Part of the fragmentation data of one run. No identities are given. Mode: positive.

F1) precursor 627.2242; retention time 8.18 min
{"m_z": [203.1764, 219.0917, 230.0866, 232.0998, 233.1026, 247.0864, 248.0939, 249.0971, 271.0943, 288.1114, 289.1210, 290.1259, 291.1324, 313.1477, 317.1755, 329.1703], "intensity": [2, 7, 2, 10, 4, 12, 47, 7, 3, 5, 100, 33, 4, 3, 3, 3]}

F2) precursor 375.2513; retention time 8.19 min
{"m_z": [82.0725, 93.0357, 93.0688, 114.0583, 121.0286, 133.1063, 145.0762, 145.1011, 161.0334, 173.0953, 181.0380, 189.0521, 213.0550, 215.1218, 243.1421, 246.1575, 260.0838, 265.1670, 276.1672, 284.3443, 293.1581, 299.1029, 299.1373, 303.0511, 307.0894, 311.1665, 352.1240, 375.2509], "intensity": [2, 5, 4, 2, 99, 3, 4, 2, 3, 3, 3, 2, 2, 4, 2, 3, 2, 2, 2, 2, 2, 3, 2, 3, 5, 8, 3, 100]}

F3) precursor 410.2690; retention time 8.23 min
{"m_z": [86.0234, 95.0858, 107.0498, 121.0274, 161.1329, 162.0544, 164.0710, 180.0653, 181.0667, 248.1291, 342.2072, 410.2690], "intensity": [7, 2, 3, 23, 2, 3, 16, 81, 8, 8, 4, 100]}

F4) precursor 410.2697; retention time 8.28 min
{"m_z": [86.0239, 93.0687, 107.0501, 121.0278, 122.0320, 161.1305, 162.0551, 163.1487, 164.0705, 165.0735, 180.0652, 181.0691, 248.1268, 342.2081, 408.1882, 410.2702], "intensity": [5, 2, 3, 24, 2, 2, 2, 2, 15, 2, 77, 5, 8, 3, 2, 100]}

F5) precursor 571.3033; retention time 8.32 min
{"m_z": [81.0304, 95.0863, 109.1013, 125.0555, 159.0342, 163.1456, 183.0980, 189.0539, 203.1780, 231.0648, 243.1037, 243.1753, 244.1056, 244.1755, 265.0845, 273.0745, 287.1257, 311.1228, 329.1367, 343.2261, 344.2325, 345.2393, 346.2447, 351.1200, 352.1234, 353.1297, 515.1741, 571.3035], "intensity": [7, 2, 2, 7, 3, 4, 3, 5, 2, 6, 9, 15, 2, 3, 18, 3, 7, 2, 9, 6, 2, 51, 7, 100, 25, 4, 2, 30]}

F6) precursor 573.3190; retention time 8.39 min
{"m_z": [81.0317, 125.0570, 163.1484, 231.0691, 243.1737, 265.0837, 287.1266, 310.1062, 327.2336, 329.1418, 345.2404, 346.2435, 347.2506, 351.1202, 352.1228, 507.1770, 570.2103, 571.2102, 571.3044], "intensity": [3, 3, 2, 3, 5, 5, 4, 2, 3, 3, 100, 23, 3, 42, 6, 3, 3, 2, 15]}

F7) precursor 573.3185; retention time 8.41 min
{"m_z": [81.0309, 81.0694, 125.0567, 163.1491, 203.0720, 203.1812, 205.0482, 243.1736, 261.1114, 265.0825, 273.1113, 310.1105, 327.2327, 338.1057, 345.2406, 346.2430, 347.2483, 351.1215, 352.1204, 570.2198, 571.3062], "intensity": [2, 2, 3, 3, 5, 3, 3, 5, 6, 3, 2, 2, 2, 4, 100, 22, 4, 23, 4, 4, 7]}

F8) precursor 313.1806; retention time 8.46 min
{"m_z": [131.0853, 133.0638, 145.0648, 147.0440, 159.0811, 161.0600, 173.0601, 187.0752, 189.0548, 190.0587, 199.0740, 201.0557, 202.0585, 213.0539, 214.0618, 215.0710, 216.0749, 226.1017, 227.0725, 227.1080, 242.0967, 257.1180, 258.1227, 313.1812], "intensity": [2, 2, 9, 2, 3, 15, 20, 13, 100, 8, 2, 20, 3, 6, 3, 40, 5, 2, 4, 5, 2, 73, 11, 79]}

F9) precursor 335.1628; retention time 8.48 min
{"m_z": [83.0497, 83.0839, 95.0844, 123.1161, 125.1303, 139.1110, 141.0142, 147.1171, 157.1054, 159.1187, 177.0448, 189.0578, 195.0370, 205.1841, 231.0986, 237.0313, 262.1388, 264.0676, 291.0479, 302.0009, 304.1436, 307.1841, 316.6870, 321.0829, 325.7181, 333.1595, 333.6514, 335.1645], "intensity": [6, 5, 9, 7, 5, 5, 9, 9, 6, 5, 10, 8, 7, 5, 6, 6, 7, 5, 6, 6, 5, 6, 7, 5, 6, 6, 6, 100]}

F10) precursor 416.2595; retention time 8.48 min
{"m_z": [83.0784, 105.0337, 106.0354, 107.0896, 109.0681, 131.0470, 135.0762, 138.9168, 143.0847, 151.0769, 155.0429, 159.0329, 163.1487, 169.1099, 185.0677, 185.1154, 189.0538, 195.1235, 211.0985, 213.0570, 254.1183, 255.1207, 256.1306, 295.2058, 310.2200, 359.1599, 370.0650, 416.2595], "intensity": [4, 84, 8, 6, 5, 3, 4, 4, 3, 13, 4, 8, 7, 4, 4, 3, 5, 4, 4, 7, 100, 6, 3, 4, 4, 4, 4, 29]}

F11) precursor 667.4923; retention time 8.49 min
{"m_z": [81.0314, 125.0568, 243.1735, 244.1791, 254.1175, 255.0746, 255.1014, 255.1205, 281.0839, 338.1044, 343.2255, 344.2296, 345.2415, 346.2455, 347.2557, 438.2454, 665.3541], "intensity": [7, 4, 13, 4, 7, 2, 2, 3, 5, 2, 39, 6, 100, 17, 4, 4, 4]}

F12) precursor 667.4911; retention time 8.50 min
{"m_z": [81.0310, 81.0698, 121.1000, 125.0567, 161.1317, 243.1746, 254.1173, 343.2252, 344.2288, 345.2399, 346.2427, 347.2517, 438.2469, 665.3572], "intensity": [6, 2, 2, 7, 2, 7, 5, 84, 22, 100, 18, 3, 2, 8]}

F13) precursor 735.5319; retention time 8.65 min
{"m_z": [217.1196, 379.2609, 380.2640, 381.2672], "intensity": [15, 100, 27, 3]}

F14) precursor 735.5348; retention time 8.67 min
{"m_z": [217.1201, 218.1243, 379.2619, 380.2659, 381.2693, 493.3287, 494.3359], "intensity": [12, 2, 100, 24, 4, 3, 2]}

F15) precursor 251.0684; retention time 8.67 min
{"m_z": [93.0721, 95.0852, 97.9924, 105.0702, 113.0563, 125.0636, 126.0643, 139.1104, 139.9876, 159.0483, 163.0766, 193.0813, 195.0650, 207.0722, 209.1557, 220.1161, 227.0687, 229.0178, 234.1326, 236.1073, 242.9992, 246.2174, 248.9989, 251.0698], "intensity": [6, 12, 7, 6, 8, 12, 10, 7, 6, 5, 8, 7, 14, 6, 9, 7, 12, 8, 9, 8, 8, 9, 10, 100]}

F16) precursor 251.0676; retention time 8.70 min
{"m_z": [95.0877, 105.0368, 124.0803, 129.0712, 134.1115, 173.1288, 180.9978, 181.0478, 184.0688, 190.1117, 193.0862, 195.0644, 196.1155, 201.8669, 205.0872, 206.1856, 209.0485, 209.0911, 209.1639, 221.1122, 228.0876, 235.0869, 235.1324, 243.0625, 249.1186, 251.0712], "intensity": [7, 7, 3, 7, 10, 7, 5, 6, 6, 7, 5, 12, 9, 8, 4, 6, 7, 6, 5, 6, 9, 9, 8, 6, 8, 100]}

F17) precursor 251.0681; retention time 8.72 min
{"m_z": [93.0679, 139.0320, 144.0784, 152.0724, 157.0956, 158.0338, 160.0338, 166.0411, 169.0718, 172.0162, 177.0439, 177.0775, 181.0843, 191.0896, 195.0658, 196.1068, 198.0638, 202.0658, 216.0776, 228.0668, 228.0909, 229.1105, 231.0161, 234.1249, 237.1008, 241.0803, 246.1066, 251.0695], "intensity": [3, 5, 3, 4, 5, 5, 3, 4, 3, 4, 7, 4, 7, 4, 7, 6, 4, 4, 3, 3, 6, 5, 3, 5, 10, 4, 4, 100]}

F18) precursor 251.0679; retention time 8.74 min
{"m_z": [105.0713, 129.0291, 150.0387, 155.0366, 155.0810, 155.1051, 168.0392, 195.0693, 196.0565, 196.0784, 196.1049, 200.0636, 207.0676, 209.0652, 210.0808, 218.0273, 220.7490, 223.0327, 228.0893, 229.0943, 232.9158, 234.1276, 235.1364, 237.0998, 238.1114, 246.1086, 249.1073, 251.0698], "intensity": [21, 17, 36, 20, 37, 20, 34, 26, 21, 34, 26, 18, 29, 27, 34, 30, 22, 18, 100, 40, 18, 41, 23, 68, 37, 32, 89, 81]}

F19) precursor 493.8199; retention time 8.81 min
{"m_z": [196.1112, 220.1149, 229.0891, 235.1344, 236.1314, 250.1607, 251.0672, 251.1630, 252.1767, 254.1506, 259.0973, 265.0815, 267.1002, 269.0742, 271.1360, 300.1583, 310.1928, 317.2065, 318.7072, 322.1957, 366.7394, 387.7424, 423.2818, 423.7918, 424.2928, 479.8206, 484.8166, 493.8203], "intensity": [1, 2, 1, 3, 1, 10, 1, 2, 3, 1, 1, 3, 2, 1, 1, 1, 2, 1, 1, 1, 2, 1, 2, 1, 1, 2, 2, 100]}

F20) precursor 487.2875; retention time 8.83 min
{"m_z": [83.0846, 86.0955, 95.0826, 97.0993, 121.1018, 148.9974, 149.1336, 167.0089, 183.0797, 189.0552, 203.0689, 229.0874, 259.0987, 260.0990, 263.0469, 283.1378, 319.1104, 320.1159, 339.2888, 340.2913, 341.2929, 375.1700, 376.1753, 429.2971, 431.2362, 432.2379, 471.8324, 485.2658], "intensity": [6, 16, 9, 9, 7, 100, 7, 8, 10, 18, 10, 10, 49, 8, 39, 6, 44, 11, 40, 12, 6, 75, 15, 6, 69, 38, 7, 18]}

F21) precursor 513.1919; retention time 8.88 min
{"m_z": [85.0646, 147.1190, 175.0375, 180.0673, 197.0626, 199.0761, 201.0538, 215.0682, 225.0560, 226.0615, 227.0698, 237.1091, 245.0807, 251.0699, 252.0726, 259.0442, 259.1017, 260.0512, 261.0420, 281.0836, 329.1300, 411.1245, 412.1294, 510.2731, 510.3228, 511.2489, 511.3249, 513.1921], "intensity": [3, 1, 3, 1, 1, 4, 2, 2, 3, 2, 17, 1, 10, 2, 2, 16, 4, 5, 1, 4, 2, 18, 8, 3, 7, 1, 4, 100]}

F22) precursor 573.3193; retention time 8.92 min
{"m_z": [81.0304, 125.0568, 163.1462, 183.0999, 203.1761, 243.1708, 251.0724, 258.0748, 259.0975, 268.0623, 270.0721, 278.0807, 283.0822, 286.0714, 311.0779, 326.1375, 327.1451, 343.2265, 345.2404, 346.2407, 349.1458, 351.1217, 354.1361, 355.1351, 387.1110, 503.1773, 570.2502, 571.2551], "intensity": [18, 28, 6, 9, 5, 48, 5, 4, 5, 9, 4, 5, 8, 8, 5, 21, 10, 6, 100, 18, 13, 18, 36, 6, 5, 4, 56, 37]}

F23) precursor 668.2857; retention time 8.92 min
{"m_z": [125.0570, 223.0961, 227.0314, 243.1006, 243.1729, 245.0780, 257.0819, 261.1834, 271.0967, 273.0630, 287.1321, 288.0863, 297.0623, 313.1443, 314.1467, 340.0833, 341.0863, 343.2299, 345.2422, 346.2426, 349.1448, 382.1627, 423.3279, 445.2342, 584.1845, 598.2227, 600.2286, 668.2866], "intensity": [18, 4, 5, 5, 17, 7, 12, 4, 4, 12, 5, 19, 7, 35, 5, 17, 6, 9, 75, 21, 5, 5, 11, 4, 6, 7, 4, 100]}

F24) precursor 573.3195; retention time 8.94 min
{"m_z": [81.0311, 81.0708, 107.0856, 121.1002, 125.0584, 133.1035, 177.0420, 183.1003, 243.1716, 244.1696, 251.0636, 261.1800, 268.0542, 283.0843, 286.0719, 326.1403, 327.1403, 343.2242, 345.2401, 346.2412, 347.2485, 349.1443, 351.1217, 354.1346, 355.1358, 366.1435, 570.2491, 571.2501], "intensity": [20, 3, 3, 5, 18, 4, 2, 7, 29, 5, 5, 3, 3, 4, 6, 10, 4, 4, 100, 24, 4, 9, 3, 16, 12, 3, 32, 17]}

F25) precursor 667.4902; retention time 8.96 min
{"m_z": [81.0307, 81.0689, 125.0558, 163.1490, 177.0407, 203.1843, 227.0291, 243.1731, 244.1742, 257.0862, 265.0841, 267.0625, 284.0979, 313.1409, 335.0952, 343.2241, 345.2405, 346.2450, 347.2504, 349.1367, 401.1099, 447.1663, 457.1873, 459.2149, 493.1606, 646.4812, 665.3339, 665.4079], "intensity": [12, 3, 11, 10, 4, 4, 3, 30, 3, 3, 4, 4, 4, 3, 3, 6, 100, 19, 4, 8, 3, 3, 3, 4, 7, 3, 3, 4]}

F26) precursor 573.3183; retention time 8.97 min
{"m_z": [81.0312, 95.0838, 107.0846, 121.0993, 125.0570, 126.0560, 133.1026, 135.1160, 143.0680, 161.1331, 183.0978, 229.0831, 243.1728, 244.1779, 251.0686, 270.0829, 326.1393, 327.1638, 343.2215, 345.2407, 346.2446, 349.1380, 354.1350, 355.1337, 570.2531, 570.4065, 571.2381, 571.3790], "intensity": [15, 3, 4, 2, 21, 3, 2, 3, 3, 3, 5, 4, 29, 6, 5, 2, 10, 2, 5, 100, 22, 15, 12, 5, 16, 2, 9, 2]}

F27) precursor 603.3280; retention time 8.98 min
{"m_z": [81.0300, 119.0886, 125.0584, 159.0355, 203.1767, 213.0574, 217.1212, 243.1709, 280.0920, 281.0804, 299.0868, 300.0751, 330.1065, 343.2220, 345.2401, 346.2428, 347.2468, 349.1447, 377.2442, 378.1072, 379.2648, 395.1095, 481.8444, 489.2012, 491.1468, 505.1664, 600.4497, 601.3395], "intensity": [6, 5, 18, 7, 5, 7, 9, 32, 5, 14, 6, 5, 4, 9, 100, 28, 11, 24, 4, 4, 10, 5, 4, 4, 13, 5, 5, 4]}

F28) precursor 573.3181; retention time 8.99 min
{"m_z": [81.0311, 93.0696, 95.0832, 125.0550, 163.1407, 183.0675, 183.1011, 203.1786, 205.0481, 229.0836, 243.1720, 245.1232, 251.0711, 261.1765, 286.0743, 295.1512, 326.1400, 343.2258, 345.2417, 346.2393, 347.2558, 349.1390, 354.1332, 355.1455, 405.1229, 570.2503, 571.2604, 571.3539], "intensity": [20, 3, 3, 16, 4, 3, 5, 8, 3, 4, 47, 3, 8, 5, 4, 4, 9, 6, 100, 13, 15, 7, 10, 3, 3, 22, 12, 6]}

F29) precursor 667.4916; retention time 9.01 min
{"m_z": [81.0300, 109.1026, 125.0546, 143.0659, 163.1447, 183.1011, 189.0538, 229.0841, 243.1730, 244.1764, 251.0689, 259.0977, 269.0783, 273.0632, 281.0812, 288.0883, 343.2180, 345.2434, 346.2435, 347.2560, 348.2612, 349.1372, 401.1212, 404.1194, 411.1961, 441.2132, 635.2869, 665.4757], "intensity": [10, 8, 8, 7, 6, 13, 8, 8, 45, 6, 33, 10, 6, 8, 14, 7, 6, 100, 22, 25, 9, 15, 6, 7, 14, 7, 6, 6]}

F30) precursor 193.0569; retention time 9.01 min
{"m_z": [76.0580, 99.0451, 116.0004, 120.0559, 121.0961, 125.9644, 133.1055, 134.0238, 142.0269, 143.0235, 152.0319, 158.1797, 160.0158, 161.0361, 166.0776, 168.9992, 170.0421, 170.2220, 170.9431, 178.0569, 182.0507, 187.0402], "intensity": [26, 16, 8, 18, 14, 30, 30, 19, 27, 87, 89, 11, 21, 82, 20, 19, 100, 31, 19, 9, 22, 19]}

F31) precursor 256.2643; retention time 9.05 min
{"m_z": [88.0745, 106.0383, 150.0121, 153.0682, 171.0791, 177.0546, 185.0592, 188.0463, 189.0543, 193.0535, 201.0533, 202.0838, 203.0335, 203.0688, 205.0491, 213.0553, 217.0499, 217.0840, 226.0594, 227.0686, 228.0724, 229.0483, 229.0824, 231.0663, 241.0853, 243.0650, 244.0752, 256.2654], "intensity": [7, 4, 3, 4, 5, 8, 4, 3, 24, 5, 19, 3, 7, 3, 23, 9, 18, 3, 5, 35, 4, 90, 5, 5, 4, 8, 15, 100]}

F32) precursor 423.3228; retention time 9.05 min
{"m_z": [99.9710, 123.0437, 134.1043, 153.0665, 159.0401, 161.1330, 163.1537, 173.0957, 185.0565, 189.0582, 191.0306, 200.0446, 205.0447, 215.0723, 229.0871, 269.2283, 281.0686, 297.0367, 299.1667, 306.2432, 342.0135, 353.2785, 379.0623, 380.7103, 405.1200, 421.2153, 421.2696, 423.3242], "intensity": [3, 4, 2, 2, 4, 2, 2, 3, 3, 2, 2, 2, 3, 2, 5, 2, 2, 3, 3, 2, 2, 3, 2, 2, 4, 3, 2, 100]}

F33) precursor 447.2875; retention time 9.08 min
{"m_z": [98.9837, 119.0844, 125.0574, 155.0115, 159.1170, 161.1290, 175.1470, 181.0869, 183.0422, 199.0954, 201.1646, 211.0948, 229.0944, 300.0883, 313.2722, 335.1186, 343.2248, 344.1638, 344.2214, 345.2396, 403.1812, 404.1986, 405.1983, 417.1461, 445.1111, 445.2936], "intensity": [5, 3, 5, 9, 4, 3, 2, 8, 19, 4, 2, 3, 2, 2, 2, 4, 20, 2, 3, 7, 5, 4, 2, 3, 2, 100]}

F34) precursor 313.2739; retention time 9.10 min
{"m_z": [81.0698, 97.1024, 109.1039, 145.0679, 165.0700, 187.0405, 189.0462, 201.0230, 211.0785, 213.0537, 214.9555, 215.0330, 215.0701, 217.0489, 229.0921, 239.0735, 242.0610, 243.0553, 251.1662, 255.0627, 257.0822, 260.1084, 271.0936, 281.0836, 286.0685, 293.1827, 311.1230, 313.2754], "intensity": [23, 18, 13, 24, 15, 12, 14, 17, 14, 14, 13, 49, 23, 16, 12, 23, 15, 30, 14, 19, 86, 15, 15, 16, 31, 20, 13, 100]}

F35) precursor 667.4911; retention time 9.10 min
{"m_z": [80.9484, 81.0317, 121.0991, 125.0566, 156.0823, 163.1470, 217.1177, 227.0353, 229.0858, 243.1736, 244.1704, 255.1009, 270.1150, 281.0756, 287.0867, 335.1135, 343.2271, 345.2424, 346.2422, 401.1186, 403.1859, 413.2038, 416.2062, 428.2006, 441.2495, 509.1559, 664.4238, 665.4240], "intensity": [4, 11, 4, 33, 4, 5, 6, 6, 10, 34, 6, 5, 4, 5, 5, 4, 8, 100, 16, 5, 6, 6, 4, 5, 6, 4, 7, 7]}

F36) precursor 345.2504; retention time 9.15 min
{"m_z": [81.0304, 125.0584, 151.0871, 168.0905, 183.1131, 184.1154, 243.1703, 345.2522], "intensity": [3, 2, 3, 4, 100, 10, 4, 11]}

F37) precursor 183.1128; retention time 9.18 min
{"m_z": [92.0429, 92.9491, 96.9715, 119.0625, 122.0210, 123.0517, 125.0699, 127.0339, 127.0541, 128.9541, 140.0568, 143.0272, 151.0887, 153.0442, 153.0668, 155.0826, 156.1540, 159.0397, 159.9688, 160.0442, 160.9941, 168.0491, 168.0918, 169.7944, 170.0502, 171.0419, 178.0392, 183.1130], "intensity": [4, 4, 2, 7, 4, 2, 5, 5, 3, 4, 3, 7, 4, 3, 13, 2, 6, 6, 3, 4, 5, 5, 2, 3, 3, 4, 9, 100]}

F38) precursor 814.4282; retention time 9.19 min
{"m_z": [132.0431, 146.0604, 174.0547, 186.0538, 242.1180, 257.0791, 264.0983, 265.0990, 297.1103, 312.1307, 313.1416, 314.1486, 332.1179, 334.1143, 335.1243, 341.1191, 366.1676, 367.1688, 381.2091, 403.1875, 404.1951, 413.0674, 434.2305, 435.2336, 436.2336, 439.3225, 488.1909, 556.7468], "intensity": [4, 6, 4, 13, 10, 2, 7, 2, 4, 3, 11, 3, 4, 5, 12, 5, 43, 10, 5, 16, 3, 4, 100, 23, 3, 2, 3, 2]}

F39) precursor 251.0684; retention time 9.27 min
{"m_z": [123.9658, 156.0789, 167.0878, 168.0800, 173.0436, 176.0639, 179.0948, 181.0885, 182.0962, 184.1073, 191.0586, 195.0629, 195.1018, 196.1094, 204.0835, 205.0870, 206.1075, 218.0940, 219.1047, 220.0649, 220.1142, 223.1295, 228.9737, 234.1266, 235.1320, 247.0317, 248.1463, 251.0669], "intensity": [9, 8, 9, 20, 8, 11, 10, 41, 13, 10, 10, 9, 10, 11, 21, 28, 15, 12, 18, 8, 61, 10, 8, 65, 44, 12, 8, 100]}

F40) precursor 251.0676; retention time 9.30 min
{"m_z": [83.0136, 105.0345, 168.0788, 175.0345, 177.0564, 179.0593, 180.0643, 181.0870, 182.1073, 184.1099, 188.0146, 189.0914, 195.0671, 195.1066, 196.1093, 204.0831, 205.0887, 208.1041, 215.0712, 218.0919, 220.1150, 221.1142, 222.1259, 222.9989, 224.1531, 234.1275, 235.1344, 251.0668], "intensity": [13, 9, 10, 16, 10, 13, 12, 100, 10, 9, 10, 11, 23, 12, 24, 13, 34, 10, 11, 11, 39, 10, 13, 9, 13, 82, 77, 78]}

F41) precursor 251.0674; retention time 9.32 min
{"m_z": [111.1206, 122.0684, 142.9825, 147.1203, 155.0844, 180.0780, 181.0892, 182.0936, 184.1051, 188.0436, 193.1004, 194.0600, 195.0614, 196.1135, 197.1154, 205.0641, 205.0840, 212.0707, 215.0697, 220.1152, 221.0804, 221.1250, 233.1171, 233.1890, 234.1179, 235.1083, 235.1285, 251.0677], "intensity": [6, 8, 8, 7, 6, 10, 41, 15, 14, 6, 6, 12, 9, 45, 9, 9, 11, 13, 6, 9, 6, 11, 6, 7, 7, 9, 14, 100]}

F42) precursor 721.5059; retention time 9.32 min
{"m_z": [125.0575, 141.0211, 143.0663, 189.0543, 229.0790, 243.1715, 257.0821, 292.0582, 313.1405, 314.1455, 324.0830, 334.1165, 335.1225, 335.2611, 343.2231, 344.2317, 345.2413, 346.2440, 377.1002, 381.2099, 395.2467, 403.1879, 404.1867, 426.2079, 471.1702, 704.3159, 719.3347, 721.5054], "intensity": [2, 2, 1, 1, 1, 3, 1, 1, 2, 1, 1, 6, 2, 1, 3, 1, 23, 4, 1, 1, 1, 10, 2, 1, 1, 1, 1, 100]}

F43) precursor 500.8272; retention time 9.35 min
{"m_z": [166.1555, 205.0860, 241.1551, 243.0995, 246.1491, 260.1007, 297.2558, 297.6996, 317.2038, 317.7031, 332.2064, 339.7096, 345.2359, 354.1949, 373.7448, 374.2452, 378.7408, 387.7407, 401.7754, 430.2873, 430.7916, 443.8036, 478.3175, 486.8291, 487.3239, 491.8191, 498.3932, 500.8277], "intensity": [2, 2, 2, 1, 2, 2, 1, 1, 2, 2, 1, 1, 2, 2, 5, 3, 2, 3, 3, 6, 2, 1, 2, 3, 2, 3, 4, 100]}

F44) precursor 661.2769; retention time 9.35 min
{"m_z": [229.0866, 259.0966, 281.0774, 299.0915, 313.1604, 319.0938, 334.1189, 335.1230, 336.1256, 396.2534, 403.1887, 404.1925, 500.8271, 501.3275, 501.8344, 595.3914], "intensity": [2, 2, 2, 2, 2, 2, 28, 35, 10, 4, 100, 31, 19, 9, 5, 3]}

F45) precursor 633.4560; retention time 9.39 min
{"m_z": [95.0845, 159.1139, 177.0484, 203.0981, 217.1172, 276.2082, 297.1133, 299.0907, 309.0766, 313.1431, 319.0965, 334.1181, 335.1279, 403.1892, 404.1876, 405.1247, 405.1952, 475.2022, 488.9535, 493.3247, 500.8402, 593.7017, 595.4013, 596.4017, 630.3270, 631.2721, 631.5052, 633.4538], "intensity": [3, 3, 5, 2, 4, 3, 3, 2, 4, 4, 4, 24, 7, 89, 24, 2, 2, 2, 6, 3, 3, 2, 5, 2, 3, 2, 2, 100]}

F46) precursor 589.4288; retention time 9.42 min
{"m_z": [81.0310, 86.0945, 125.0603, 147.1205, 149.1302, 161.0923, 175.0397, 229.0874, 229.1505, 243.1762, 244.1728, 265.0869, 267.1216, 275.0773, 319.1946, 320.1962, 337.2057, 345.2402, 346.2410, 349.1431, 361.2375, 381.2078, 396.2410, 476.6619, 485.2563, 491.2806, 587.3832, 589.4286], "intensity": [12, 9, 14, 4, 5, 6, 5, 6, 5, 7, 7, 9, 6, 5, 17, 6, 6, 34, 5, 13, 5, 7, 7, 5, 5, 5, 7, 100]}

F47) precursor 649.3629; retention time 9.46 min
{"m_z": [105.0329, 254.1177, 255.1207, 396.2551, 403.1891, 404.1912, 646.2905, 647.2633, 649.3619], "intensity": [20, 100, 16, 7, 7, 3, 3, 16, 4]}

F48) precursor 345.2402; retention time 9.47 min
{"m_z": [81.0312, 82.0360, 95.0866, 107.0829, 111.0735, 119.0847, 125.0578, 143.0710, 145.0195, 147.1156, 149.1329, 155.1456, 159.0410, 163.1496, 175.1461, 183.1140, 196.0986, 197.2269, 203.1814, 213.0576, 243.1720, 244.1743, 254.1539, 259.0904, 261.1844, 327.1702, 327.2969, 345.2436], "intensity": [70, 4, 10, 7, 4, 5, 100, 7, 7, 4, 3, 3, 6, 4, 3, 6, 4, 3, 7, 5, 90, 9, 6, 4, 22, 4, 5, 69]}

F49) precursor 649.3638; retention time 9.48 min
{"m_z": [105.0337, 106.0339, 133.0984, 150.0575, 166.0514, 213.0532, 229.0845, 234.1153, 251.0697, 253.0835, 254.1165, 255.1208, 268.0714, 283.1453, 325.2053, 329.1631, 334.1202, 362.1470, 387.1406, 393.2936, 402.1823, 403.1893, 404.1920, 506.1584, 524.6135, 646.2834, 647.2621, 647.4124], "intensity": [22, 8, 6, 4, 4, 5, 10, 3, 6, 4, 100, 16, 5, 4, 6, 4, 8, 4, 3, 5, 12, 56, 20, 4, 4, 12, 92, 3]}

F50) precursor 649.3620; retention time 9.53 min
{"m_z": [105.0329, 166.0480, 189.0527, 243.1006, 254.1168, 255.1207, 256.1236, 396.2496, 405.2397, 649.3648], "intensity": [24, 3, 2, 3, 100, 21, 3, 4, 2, 4]}

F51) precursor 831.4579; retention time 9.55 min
{"m_z": [105.0701, 219.1813, 259.1013, 265.0785, 291.1432, 299.0715, 358.2357, 370.1842, 418.7441, 424.2268, 425.1321, 425.2129, 427.2228, 428.2253, 429.2325, 443.2236, 471.2564, 507.1738, 519.2999, 551.2774, 573.3150, 673.3787, 771.4805, 829.5049], "intensity": [3, 3, 2, 4, 2, 2, 2, 2, 2, 3, 2, 4, 100, 39, 7, 2, 3, 3, 4, 4, 3, 2, 7, 33]}

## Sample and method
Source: Citrus sinensis
Instrument: maXis 4G
Preparation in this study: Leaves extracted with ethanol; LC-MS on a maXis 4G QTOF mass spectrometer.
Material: leaf
Method: maXis 4G LC-MS
Extract: ethanol
Title: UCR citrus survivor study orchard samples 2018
